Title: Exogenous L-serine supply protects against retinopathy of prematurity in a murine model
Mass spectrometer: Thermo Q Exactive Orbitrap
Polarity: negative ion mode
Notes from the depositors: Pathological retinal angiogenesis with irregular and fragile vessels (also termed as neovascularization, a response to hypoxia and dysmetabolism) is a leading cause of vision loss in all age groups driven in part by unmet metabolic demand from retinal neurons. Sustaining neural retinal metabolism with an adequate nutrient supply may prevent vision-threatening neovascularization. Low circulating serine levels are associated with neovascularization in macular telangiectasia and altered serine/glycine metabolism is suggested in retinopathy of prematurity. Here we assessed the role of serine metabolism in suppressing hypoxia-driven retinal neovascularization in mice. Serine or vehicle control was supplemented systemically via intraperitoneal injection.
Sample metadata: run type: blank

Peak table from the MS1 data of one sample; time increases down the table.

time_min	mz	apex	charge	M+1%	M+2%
14.34	149.0453	6.2e3	-	-	-
14.36	94.9625	2.5e4	-	-	-
14.36	118.9168	6.3e3	-	-	-
14.36	252.8941	5.7e3	-	-	-
14.38	135.0284	2.5e4	-	-	-
14.38	236.9200	1.1e4	-	-	-
14.38	234.9309	1.0e4	-	-	-
14.38	95.9843	6.1e3	-	-	-
14.40	78.3853	6.3e3	-	-	-
14.43	258.9021	6.6e3	-	-	-
14.47	172.9162	1.2e4	-	-	-
14.47	190.9718	9.6e3	-	-	-
14.47	172.9986	9.5e3	-	-	-
14.47	119.0396	7.1e3	-	-	-
14.47	297.7670	6.2e3	-	-	-
14.50	166.0529	3.5e4	-	-	-
14.52	172.9154	1.6e4	-	-	-
14.56	172.9973	1.1e4	-	-	-
14.56	149.0453	6.0e3	-	-	-
14.56	221.9275	5.8e3	-	-	-
14.59	107.0237	5.8e3	-	-	-
14.66	88.4889	5.9e3	-	-	-
14.66	338.9875	5.7e3	-	-	-
14.70	116.9999	6.4e3	-	-	-
14.70	84.7105	6.0e3	-	-	-
14.75	191.0662	8.4e3	-	-	-
14.77	84.7121	7.0e3	-	-	-
14.77	95.9843	5.9e3	-	-	-
14.77	341.1074	5.6e3	-	-	-
14.79	172.9161	1.3e4	-	-	-
14.79	190.9716	7.6e3	-	-	-
14.79	118.9925	7.4e3	-	-	-
14.79	154.9117	5.9e3	-	-	-
14.82	269.5172	3.0e4	-	-	-
14.82	94.9627	2.4e4	-	-	-
14.82	484.0475	1.9e4	-	-	-
14.82	260.5119	1.9e4	-	-	-
14.82	147.0284	1.8e4	-	-	-
14.82	308.5058	1.2e4	-	-	-
14.82	382.0991	8.5e3	-	-	-
14.82	208.5334	7.5e3	-	-	-
14.82	76.9567	6.4e3	-	-	-
14.84	205.0704	7.4e3	-	-	-
14.86	238.8687	2.6e4	-	-	-
14.86	234.8708	2.6e4	-	-	-
14.86	237.8699	2.5e4	-	-	-
14.86	242.8715	1.7e4	-	-	-
14.86	239.8701	1.7e4	-	-	-
14.86	236.8691	1.3e4	-	-	-
14.86	274.9051	1.1e4	-	-	-
14.86	162.8920	8.3e3	-	-	-
14.86	159.8924	6.0e3	-	-	-
14.89	79.9561	6.5e3	-	-	-
14.91	145.0505	1.3e4	-	-	-
14.91	149.0453	6.0e3	-	-	-
14.93	147.0281	1.5e4	-	-	-
14.95	120.0189	2.4e4	-	-	-
15.00	174.9606	2.1e4	-	-	-
15.00	172.9987	1.1e4	-	-	-
15.00	224.9145	7.7e3	-	-	-
15.00	234.8835	6.3e3	-	-	-
15.00	76.9813	5.9e3	-	-	-
15.00	278.8763	5.9e3	-	-	-
15.02	217.8345	2.4e4	-	-	-
15.02	198.9897	1.2e4	-	-	-
15.02	78.3852	5.7e3	-	-	-
15.07	334.8717	7.8e3	-	-	-
15.07	220.1455	5.8e3	-	-	-
15.09	94.9623	2.7e4	-	-	-
15.09	172.9150	1.7e4	-	-	-
15.09	236.9201	1.1e4	-	-	-
15.09	118.9917	8.2e3	-	-	-
15.09	154.9106	7.9e3	-	-	-
15.09	76.9563	7.3e3	-	-	-
15.09	350.8592	6.6e3	-	-	-
15.09	116.9046	5.7e3	-	-	-
15.12	118.9255	1.3e4	-	-	-
15.12	216.9205	9.0e3	-	-	-
15.12	196.9032	8.1e3	-	-	-
15.14	99.9244	2.5e4	-	-	-
15.14	192.9099	2.4e4	-	-	-
15.14	176.8938	7.1e3	-	-	-
15.16	172.9974	1.4e4	-	-	-
15.16	196.9012	1.3e4	-	-	-
15.16	126.0294	9.7e3	-	-	-
15.16	216.9271	8.3e3	-	-	-
15.16	255.8792	6.8e3	-	-	-
15.19	273.8820	8.2e3	-	-	-
15.21	259.8885	8.2e3	-	-	-
15.23	311.9003	1.3e4	-	-	-
15.25	196.9274	1.9e4	-	-	-
15.25	313.9297	1.5e4	-	-	-
15.25	172.9161	1.4e4	-	-	-
15.25	196.9747	1.3e4	-	-	-
15.25	277.9992	6.2e3	-	-	-
15.28	94.9959	2.8e4	-	-	-
15.28	294.8869	1.2e4	-	-	-
15.28	286.9107	7.6e3	-	-	-
15.28	164.0339	7.0e3	-	-	-
15.30	124.0059	2.1e4	-	-	-
15.30	132.8664	1.0e4	-	-	-
15.30	76.9809	7.2e3	-	-	-
15.30	283.0299	7.0e3	-	-	-
15.32	156.9501	1.2e4	-	-	-
15.35	172.9144	1.0e4	-	-	-
15.35	149.0454	8.0e3	-	-	-
15.35	116.0240	5.8e3	-	-	-
15.37	521.9820	2.5e4	-	-	-
15.37	134.8634	5.7e3	-	-	-
15.39	136.9350	1.3e4	-	-	-
15.39	154.9807	8.4e3	-	-	-
15.39	146.0709	5.7e3	-	-	-
15.41	234.9201	2.5e4	-	-	-
15.41	221.0294	2.2e4	-	-	-
15.41	175.0611	7.3e3	-	-	-
15.44	316.8767	5.7e3	-	-	-
15.46	175.9529	6.5e3	-	-	-
15.46	310.8765	6.3e3	-	-	-
15.46	282.2507	6.1e3	-	-	-
15.49	293.8899	1.6e4	-	-	-
15.49	196.9348	6.3e3	-	-	-
15.51	196.9274	1.6e4	-	-	-
15.51	172.9978	1.5e4	-	-	-
15.53	256.9599	2.4e4	-	-	-
15.53	197.9924	1.7e4	-	-	-
15.53	228.9305	1.2e4	-	-	-
15.53	238.8995	7.6e3	-	-	-
15.53	138.9401	7.0e3	-	-	-
15.55	166.0529	3.4e4	-	-	-
15.55	94.9626	2.7e4	-	-	-
15.55	172.9156	1.7e4	-	-	-
15.55	356.0477	1.2e4	2	63	-
15.55	118.9922	8.1e3	-	-	-
15.58	130.0396	2.0e4	-	-	-
15.58	157.0505	1.8e4	-	-	-
15.58	175.0609	1.2e4	-	-	-
15.58	161.0453	6.7e3	-	-	-
15.60	80.9639	3.3e4	-	-	-
15.60	320.1616	1.2e4	-	-	-
15.60	190.9705	8.4e3	-	-	-
15.60	335.9008	5.9e3	-	-	-
15.62	380.0278	2.8e4	-	-	-
15.62	319.9585	2.4e4	-	-	-
15.62	173.0076	1.9e4	-	-	-
15.62	362.0172	1.5e4	-	-	-
15.62	301.9566	1.4e4	-	-	-
15.62	401.9807	1.3e4	-	-	-
15.62	149.0455	9.4e3	-	-	-
15.62	483.9836	8.7e3	-	-	-
15.62	441.9832	8.7e3	-	-	-
15.62	78.3847	8.4e3	-	-	-
15.62	144.0552	8.4e3	-	-	-
15.62	258.0606	7.2e3	-	-	-
15.62	115.5773	6.5e3	-	-	-
15.62	176.8938	6.1e3	-	-	-
15.62	157.3132	6.0e3	-	-	-
15.62	119.0235	5.9e3	-	-	-
15.62	353.9521	5.8e3	-	-	-
15.62	629.2516	5.7e3	-	-	-
15.65	172.0599	3.5e4	-	-	-
15.65	304.0546	3.2e4	1	19	-
15.65	419.9862	3.1e4	-	-	-
15.65	379.9987	2.8e4	-	-	-
15.65	663.1124	2.4e4	-	-	-
15.65	146.0444	1.9e4	-	-	-
15.65	386.0068	1.7e4	-	-	-
15.65	424.0347	1.7e4	-	-	-
15.65	193.0225	1.6e4	-	-	-
15.65	462.0018	1.6e4	-	-	-
15.65	440.0194	1.5e4	-	-	-
15.65	358.0081	1.4e4	-	-	-
15.65	502.0116	1.4e4	-	-	-
15.65	191.0670	8.5e3	-	-	-
15.65	294.9922	7.8e3	-	-	-
15.65	128.5258	7.5e3	-	-	-
15.65	379.9899	7.5e3	-	-	-
15.65	685.0939	7.4e3	-	-	-
15.65	95.9843	6.9e3	-	-	-
15.65	69.9172	6.6e3	-	-	-
15.65	100.6805	5.9e3	-	-	-
15.65	118.9168	5.8e3	-	-	-
15.65	115.9382	5.7e3	-	-	-
15.68	236.9515	1.1e4	-	-	-
15.68	372.0116	6.2e3	-	-	-
15.70	94.9627	2.7e4	-	-	-
15.70	78.3843	7.1e3	-	-	-
15.70	119.0394	6.6e3	-	-	-
15.72	338.9873	1.3e4	-	-	-
15.74	119.0388	8.5e3	-	-	-
15.77	235.9523	1.9e4	-	-	-
15.77	196.0529	5.8e3	-	-	-
15.81	166.9559	7.3e3	-	-	-
15.84	172.9149	1.7e4	-	-	-
15.84	273.8819	8.4e3	-	-	-
15.86	300.9030	6.6e3	-	-	-
15.88	175.0610	6.7e3	-	-	-
15.88	182.9299	6.1e3	-	-	-
15.88	350.8592	5.8e3	-	-	-
15.93	78.3846	6.2e3	-	-	-
15.97	262.9063	7.7e3	-	-	-
15.97	277.1433	7.2e3	-	-	-
16.02	176.9278	1.6e4	-	-	-
16.04	167.9819	2.2e4	-	-	-
16.04	192.9182	6.6e3	-	-	-
16.06	238.8874	7.3e3	-	-	-
16.09	131.0349	3.3e4	-	-	-
16.09	163.0611	3.2e4	-	-	-
16.09	94.9959	3.1e4	-	-	-
16.09	148.0502	2.5e4	-	-	-
16.09	121.0505	2.3e4	-	-	-
16.09	136.0502	2.1e4	-	-	-
16.09	92.0242	1.8e4	-	-	-
16.09	120.0553	1.7e4	-	-	-
16.09	105.0444	1.7e4	-	-	-
16.09	134.0345	1.5e4	-	-	-
16.09	159.0662	1.4e4	-	-	-
16.09	147.0661	1.4e4	-	-	-
16.09	175.0610	1.4e4	-	-	-
16.09	171.0663	1.3e4	-	-	-
16.09	149.0454	1.2e4	-	-	-
16.09	186.0771	1.2e4	-	-	-
16.09	95.0238	1.2e4	-	-	-
16.09	162.0658	1.1e4	-	-	-
16.09	119.0390	9.6e3	-	-	-
16.09	68.0129	9.4e3	-	-	-
16.09	160.0501	9.0e3	-	-	-
16.09	138.0658	7.8e3	-	-	-
16.09	224.9145	6.6e3	-	-	-
16.11	187.1073	1.1e4	-	-	-
16.11	134.0458	9.7e3	-	-	-
16.13	94.9621	2.7e4	-	-	-
16.13	120.0189	2.5e4	-	-	-
16.13	244.9598	2.0e4	-	-	-
16.13	244.9045	1.6e4	-	-	-
16.13	118.9916	8.0e3	-	-	-
16.13	175.9528	7.3e3	-	-	-
16.16	150.0658	1.7e4	-	-	-
16.16	110.0346	1.6e4	-	-	-
16.16	172.9146	1.6e4	-	-	-
16.16	90.0085	1.2e4	-	-	-
16.16	177.0768	9.9e3	-	-	-
16.16	189.0768	9.7e3	-	-	-
16.16	154.9103	8.5e3	-	-	-
16.16	116.0240	7.4e3	-	-	-
16.16	187.0610	7.3e3	-	-	-
16.16	150.9455	6.5e3	-	-	-
16.18	107.0430	1.7e4	-	-	-
16.18	107.0237	9.1e3	-	-	-
16.18	121.0393	8.6e3	-	-	-
16.18	195.9379	8.4e3	-	-	-
16.18	356.0475	6.3e3	-	-	-
16.18	160.9479	6.3e3	-	-	-
16.18	216.0877	6.0e3	-	-	-
16.20	228.9305	1.6e4	-	-	-
16.20	125.0342	7.4e3	-	-	-
16.20	316.8768	7.1e3	-	-	-
16.22	162.9586	2.5e4	-	-	-
16.22	197.9924	2.1e4	-	-	-
16.22	293.8899	2.0e4	1	34	-
16.22	154.9807	9.7e3	-	-	-
16.22	228.9141	9.2e3	-	-	-
16.22	149.0455	7.7e3	-	-	-
16.25	156.9535	1.8e4	-	-	-
16.25	172.9976	1.7e4	-	-	-
16.25	188.9379	1.6e4	-	-	-
16.25	311.9004	1.2e4	-	-	-
16.25	250.9050	1.1e4	-	-	-
16.25	226.9492	9.0e3	-	-	-
16.25	76.9809	8.4e3	-	-	-
16.27	204.9119	2.4e4	-	-	-
16.27	122.9661	1.4e4	-	-	-
16.27	108.0190	1.3e4	-	-	-
16.27	175.0613	1.2e4	-	-	-
16.27	202.0720	1.1e4	-	-	-
16.27	312.8976	1.0e4	-	-	-
16.27	190.0720	9.9e3	-	-	-
16.27	189.0767	9.1e3	-	-	-
16.27	173.0455	7.2e3	-	-	-
16.29	136.9351	1.4e4	-	-	-
16.29	95.9843	6.6e3	-	-	-
16.29	228.9569	6.1e3	-	-	-
16.32	304.9266	1.5e4	-	-	-
16.32	114.9003	7.1e3	-	-	-
16.34	234.9201	3.0e4	-	-	-
16.34	294.8868	1.6e4	-	-	-
16.34	334.9372	1.3e4	-	-	-
16.34	218.9749	1.1e4	-	-	-
16.36	256.9598	3.0e4	-	-	-
16.36	178.9823	2.8e4	-	-	-
16.36	222.9135	1.5e4	-	-	-
16.36	184.9929	1.2e4	-	-	-
16.36	134.0457	8.5e3	-	-	-
16.36	234.9276	7.0e3	-	-	-
16.39	94.9627	3.2e4	-	-	-
16.39	210.9124	2.4e4	-	-	-
16.39	234.9311	2.0e4	-	-	-
16.39	188.9642	1.9e4	-	-	-
16.39	313.9297	1.7e4	-	-	-
16.39	168.9792	1.6e4	-	-	-
16.39	178.9326	1.1e4	-	-	-
16.39	76.9563	8.5e3	-	-	-
16.39	283.0299	8.4e3	-	-	-
16.39	310.8764	7.2e3	-	-	-
16.39	238.8995	7.1e3	-	-	-
16.39	274.8796	6.6e3	-	-	-
16.41	221.0293	2.6e4	-	-	-
16.41	118.9921	9.0e3	-	-	-
16.41	78.9729	6.1e3	-	-	-
16.43	174.9606	2.5e4	-	-	-
16.43	154.9813	8.6e3	-	-	-
16.43	119.0391	8.1e3	-	-	-
16.46	172.9983	1.5e4	-	-	-
16.46	156.9501	1.1e4	-	-	-
16.46	216.9205	1.1e4	-	-	-
16.46	220.8858	9.4e3	-	-	-
16.48	198.9897	1.3e4	-	-	-
16.48	192.9017	1.2e4	-	-	-
16.48	254.9053	8.9e3	-	-	-
16.50	94.9961	3.0e4	-	-	-
16.50	370.8675	1.7e4	-	-	-
16.50	208.9332	1.6e4	-	-	-
16.52	210.9302	8.0e3	-	-	-
16.55	396.8637	7.6e3	-	-	-
16.57	320.0611	2.1e4	-	-	-
16.57	147.0283	1.5e4	-	-	-
16.57	294.8791	1.3e4	-	-	-
16.57	337.8971	8.7e3	-	-	-
16.57	190.9707	6.9e3	-	-	-
16.60	380.8313	1.7e4	-	-	-
16.60	173.0077	1.4e4	-	-	-
16.60	84.7075	9.2e3	-	-	-
16.60	283.1362	8.2e3	-	-	-
16.60	149.0077	7.5e3	-	-	-
16.60	388.8186	7.3e3	-	-	-
16.60	69.9164	7.1e3	-	-	-
16.62	122.0346	2.0e4	-	-	-
16.62	287.8328	1.8e4	-	-	-
16.62	196.8934	1.7e4	-	-	-
16.62	209.0289	1.7e4	-	-	-
16.62	95.9748	1.3e4	-	-	-
16.62	278.8445	1.2e4	-	-	-
16.62	88.4887	1.1e4	-	-	-
16.62	374.8144	1.0e4	-	-	-
16.62	337.9047	9.1e3	-	-	-
16.62	149.0455	9.0e3	-	-	-
16.62	176.9339	8.9e3	-	-	-
16.62	309.1518	8.3e3	-	-	-
16.62	115.5766	8.3e3	-	-	-
16.62	78.3834	8.1e3	-	-	-
16.62	116.9815	7.4e3	-	-	-
16.62	111.0187	6.8e3	-	-	-
16.62	157.3131	6.7e3	-	-	-
16.62	279.6681	6.3e3	-	-	-
16.62	295.1361	6.3e3	-	-	-
16.64	318.8718	3.6e4	-	-	-
16.64	420.8413	3.5e4	-	-	-
16.64	145.0505	3.3e4	-	-	-
16.64	139.0056	3.0e4	-	-	-
16.64	131.0349	2.7e4	-	-	-
16.64	120.0189	2.6e4	-	-	-
16.64	294.9922	2.5e4	-	-	-
16.64	358.8495	2.5e4	-	-	-
16.64	516.7454	2.3e4	-	-	-
16.64	538.7280	2.3e4	-	-	-
16.64	276.8377	2.3e4	-	-	-
16.64	274.8712	2.0e4	-	-	-
16.64	265.1467	1.8e4	-	-	-
16.64	118.0396	1.8e4	-	-	-
16.64	133.0505	1.7e4	-	-	-
16.64	262.8766	1.6e4	-	-	-
16.64	299.8568	1.5e4	-	-	-
16.64	342.8641	1.4e4	-	-	-
16.64	300.8540	1.3e4	-	-	-
16.64	560.7091	1.3e4	-	-	-
16.64	434.8375	1.2e4	-	-	-
16.64	762.6521	1.2e4	-	-	-
16.64	323.1674	1.1e4	-	-	-
16.64	183.0101	1.1e4	-	-	-
16.64	338.8496	1.1e4	-	-	-
16.64	454.8121	9.9e3	-	-	-
16.64	498.8188	8.7e3	-	-	-
16.64	462.3030	8.6e3	-	-	-
16.64	418.7868	8.5e3	-	-	-
16.64	220.8797	8.4e3	-	-	-
16.64	198.0770	8.3e3	-	-	-
16.64	300.8611	8.2e3	-	-	-
16.64	88.4877	7.7e3	-	-	-
16.64	421.7770	7.7e3	-	-	-
16.64	400.8056	7.4e3	-	-	-
16.64	374.8232	7.4e3	-	-	-
16.64	629.2501	7.0e3	-	-	-
16.64	139.9974	6.5e3	-	-	-
16.64	222.8952	6.4e3	-	-	-
16.64	235.1691	5.7e3	-	-	-
16.66	396.8339	2.1e4	-	-	-
16.66	338.8157	2.0e4	-	-	-
16.66	143.9141	1.9e4	-	-	-
16.66	146.9195	1.8e4	-	-	-
16.66	357.0238	1.4e4	-	-	-
16.66	740.6704	1.4e4	-	-	-
